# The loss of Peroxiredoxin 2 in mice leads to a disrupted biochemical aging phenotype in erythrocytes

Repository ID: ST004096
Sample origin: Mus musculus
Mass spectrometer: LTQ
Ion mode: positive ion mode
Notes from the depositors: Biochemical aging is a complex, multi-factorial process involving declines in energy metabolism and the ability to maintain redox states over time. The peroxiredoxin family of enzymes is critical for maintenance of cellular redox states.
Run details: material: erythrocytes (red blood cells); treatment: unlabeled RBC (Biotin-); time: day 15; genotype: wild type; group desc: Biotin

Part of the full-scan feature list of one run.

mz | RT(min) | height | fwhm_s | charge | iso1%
412.8 | 5.99 | 5.8e5 | 4 | - | -
787.6 | 5.99 | 4.5e5 | 3 | - | -
716.3 | 5.99 | 1.9e5 | 3 | 1 | 59
762.6 | 5.99 | 1.9e5 | 3 | - | -
701.5 | 5.99 | 1.5e5 | 2 | 1 | 40
838.5 | 5.99 | 1.2e5 | 3 | - | -
395.1 | 6.00 | 3.7e7 | 3 | 1 | 23
811.0 | 6.00 | 1.4e7 | 3 | 1 | 47
454.0 | 6.00 | 1.2e6 | 5 | 1 | 38
453.3 | 6.00 | 3.1e5 | 3 | - | -
408.8 | 6.00 | 3.0e5 | 4 | - | -
620.8 | 6.00 | 1.5e5 | 2 | 1 | 50
623.9 | 6.00 | 1.1e5 | 2 | 1 | 42
495.6 | 6.00 | 1.1e5 | 4 | - | -
805.4 | 6.01 | 5.0e7 | 3 | - | -
411.5 | 6.01 | 4.1e6 | 3 | - | -
810.2 | 6.01 | 2.4e6 | 3 | - | -
748.4 | 6.01 | 4.6e5 | 3 | 1 | 42
826.6 | 6.01 | 4.5e5 | 3 | - | -
825.7 | 6.01 | 1.6e5 | 4 | - | -
806.9 | 6.02 | 1.0e7 | 3 | 1 | 28
803.0 | 6.02 | 1.1e6 | 3 | - | -
409.9 | 6.02 | 6.9e5 | 4 | - | -
809.4 | 6.02 | 6.1e5 | 4 | - | -
802.1 | 6.02 | 4.3e5 | 3 | - | -
792.5 | 6.02 | 1.4e5 | 2 | 1 | 69
620.4 | 6.02 | 1.4e5 | 3 | 1 | 55
763.5 | 6.02 | 1.2e5 | 3 | - | -
413.8 | 6.02 | 1.1e5 | 3 | - | -
837.5 | 6.02 | 1.0e5 | 2 | - | -
784.5 | 6.02 | 1.4e6 | 2 | 1 | 63
788.6 | 6.02 | 4.8e5 | 2 | - | -
409.5 | 6.02 | 3.6e5 | 4 | - | -
801.6 | 6.02 | 1.8e5 | 6 | - | -
426.2 | 6.02 | 1.4e5 | 5 | - | -
836.4 | 6.02 | 1.2e5 | 4 | - | -
820.2 | 6.02 | 9.9e4 | 2 | 1 | 61
417.3 | 6.03 | 1.2e6 | 5 | 1 | 28
720.5 | 6.03 | 1.5e5 | 5 | - | -
161.0 | 6.06 | 1.7e5 | 7 | - | -
